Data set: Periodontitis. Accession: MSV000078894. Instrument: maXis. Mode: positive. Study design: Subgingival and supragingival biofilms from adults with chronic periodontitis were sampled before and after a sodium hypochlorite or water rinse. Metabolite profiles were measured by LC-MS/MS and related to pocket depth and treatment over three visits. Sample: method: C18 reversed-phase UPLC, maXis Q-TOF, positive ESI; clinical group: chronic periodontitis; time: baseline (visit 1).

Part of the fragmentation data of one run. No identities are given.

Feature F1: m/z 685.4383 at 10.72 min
685.435[100]
329.242[10]
184.073[5]
341.242[5]
683.477[4]
271.117[4]
330.240[4]
682.476[3]
532.391[3]
539.539[3]
533.345[3]
683.420[3]
532.862[3]
323.215[3]
381.293[3]
540.524[2]

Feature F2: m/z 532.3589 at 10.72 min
532.360[100]
530.393[12]
465.215[10]
329.240[8]
466.214[8]
461.214[8]
529.389[7]
529.837[6]

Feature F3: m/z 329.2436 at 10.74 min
329.243[100]
286.277[15]
296.314[8]
240.264[7]
268.283[6]
285.279[5]
268.259[5]
287.281[5]
327.381[5]

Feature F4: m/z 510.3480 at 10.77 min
510.343[100]
508.580[15]
214.153[5]
175.155[4]
465.281[4]
471.093[4]
473.097[4]
372.162[3]
469.259[3]

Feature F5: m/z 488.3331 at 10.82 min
488.331[100]
471.358[10]
485.798[10]
486.386[8]
355.259[8]
485.385[8]
312.885[8]
444.891[7]
272.077[7]
216.923[6]
353.271[6]
240.915[5]
341.221[5]
220.931[5]

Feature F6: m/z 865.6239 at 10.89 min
865.625[100]
682.549[11]
534.523[9]
647.747[9]
708.727[8]
583.361[8]
861.516[7]
784.795[7]
423.242[6]
862.217[6]
823.773[6]
184.079[5]
494.571[5]
862.630[5]
264.260[5]

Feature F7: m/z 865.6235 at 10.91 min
865.620[100]
146.980[4]
862.645[4]
750.956[3]
863.664[3]
682.583[3]
522.588[3]
473.097[3]
756.681[3]
477.320[2]
478.316[2]

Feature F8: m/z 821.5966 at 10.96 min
821.593[100]
552.542[8]
226.950[5]
487.332[4]
818.577[4]
818.495[4]
610.220[4]
720.288[3]
681.791[3]
158.075[3]
134.099[3]
326.313[3]
697.479[3]
717.159[3]
198.973[2]
530.752[2]
638.529[2]
774.090[2]
419.348[2]

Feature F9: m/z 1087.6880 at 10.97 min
1087.684[100]
722.561[5]

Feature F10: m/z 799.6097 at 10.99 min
413.267[100]
414.270[30]
409.328[18]
301.142[13]
410.334[9]

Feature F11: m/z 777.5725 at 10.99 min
777.568[100]
393.295[20]
394.308[15]
184.072[12]
413.265[11]
220.027[6]
414.280[6]
385.234[5]
281.171[5]
389.338[5]
392.286[4]

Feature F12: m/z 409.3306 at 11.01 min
409.329[100]
369.264[5]
301.142[4]
189.017[4]
153.005[3]
212.074[3]
406.947[3]
351.259[3]
359.232[2]
406.318[2]
407.193[2]
407.242[2]
341.232[2]

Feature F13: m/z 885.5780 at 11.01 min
495.299[100]
494.564[44]
496.302[30]
413.268[21]
495.570[9]
885.580[7]
414.269[6]
497.311[5]
301.141[4]

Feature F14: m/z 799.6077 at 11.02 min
413.266[100]
414.269[17]
409.329[15]
301.140[12]
410.333[9]
415.269[4]

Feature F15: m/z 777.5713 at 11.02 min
777.570[100]
413.267[12]
389.259[5]
414.263[4]
393.296[4]
774.614[4]
409.327[4]
385.233[3]
391.282[3]
184.077[3]
392.276[3]
460.818[3]
735.561[3]
719.453[3]

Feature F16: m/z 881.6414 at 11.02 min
495.300[100]
494.568[68]
496.304[39]
451.375[37]
495.573[20]
413.264[13]
497.305[11]
881.638[10]
452.378[7]
453.394[6]
414.263[5]
172.118[5]
409.328[5]
645.234[4]

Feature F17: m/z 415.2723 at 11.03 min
413.268[100]
301.134[15]
189.018[10]
415.267[9]
322.869[8]
302.136[5]

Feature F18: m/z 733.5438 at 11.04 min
733.544[100]
184.071[21]
392.283[9]
438.248[6]
393.300[6]
399.205[5]
391.281[4]

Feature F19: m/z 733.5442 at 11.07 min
733.542[100]
184.071[10]
392.287[9]
400.776[5]
394.294[4]
391.269[3]

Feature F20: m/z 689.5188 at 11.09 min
689.517[100]
686.433[12]
184.073[9]
598.808[6]
422.825[5]
687.456[5]
158.966[4]
685.951[3]
597.825[3]

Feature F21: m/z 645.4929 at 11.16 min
645.491[100]
643.440[7]
642.905[5]
642.410[5]
643.394[4]
506.497[4]

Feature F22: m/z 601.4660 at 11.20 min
601.464[100]
598.384[9]
571.367[5]
158.965[5]
518.811[5]
598.482[5]
598.516[5]
598.890[4]

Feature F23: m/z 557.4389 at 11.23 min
557.440[100]
240.920[13]
158.965[8]
362.858[6]
262.899[6]
330.882[6]
466.858[5]
554.392[5]
244.886[4]
220.936[4]
512.850[4]
288.925[3]
555.873[3]
352.896[3]

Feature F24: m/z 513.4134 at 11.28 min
513.411[100]
106.950[7]
240.921[5]
401.843[5]
270.279[5]
422.828[5]
511.483[4]
357.110[4]
510.337[4]
222.913[3]
468.845[3]
511.368[3]

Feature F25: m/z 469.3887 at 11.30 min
469.385[100]
172.118[13]
265.960[7]
116.056[6]
286.026[6]
467.531[5]
467.836[5]
466.535[4]
173.114[4]
467.327[3]
425.351[3]

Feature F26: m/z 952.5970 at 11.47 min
884.608[100]
885.611[45]
952.595[18]
886.616[15]
906.581[10]
591.502[8]
887.618[6]
907.574[5]

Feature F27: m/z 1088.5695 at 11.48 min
884.607[100]
885.610[43]
1042.558[17]
952.596[13]
906.584[13]
1043.561[12]
907.576[11]
953.604[10]
886.607[8]
1032.566[8]
175.155[7]
522.600[7]
1044.589[7]
1088.555[6]
884.517[6]
705.556[6]
1086.738[5]

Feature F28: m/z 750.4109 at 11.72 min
709.379[100]
711.380[61]
710.382[45]
712.383[13]
694.364[8]
693.344[7]
617.510[7]
710.515[7]
483.210[6]
713.389[6]
713.460[6]
655.304[6]
185.996[5]
135.112[5]
683.065[5]
176.997[5]

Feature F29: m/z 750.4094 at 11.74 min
709.382[100]
711.380[55]
710.386[40]
712.380[20]
713.386[10]
693.344[5]

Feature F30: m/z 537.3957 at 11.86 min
537.397[100]
535.310[9]
265.965[7]
284.329[7]
534.356[7]
535.570[4]
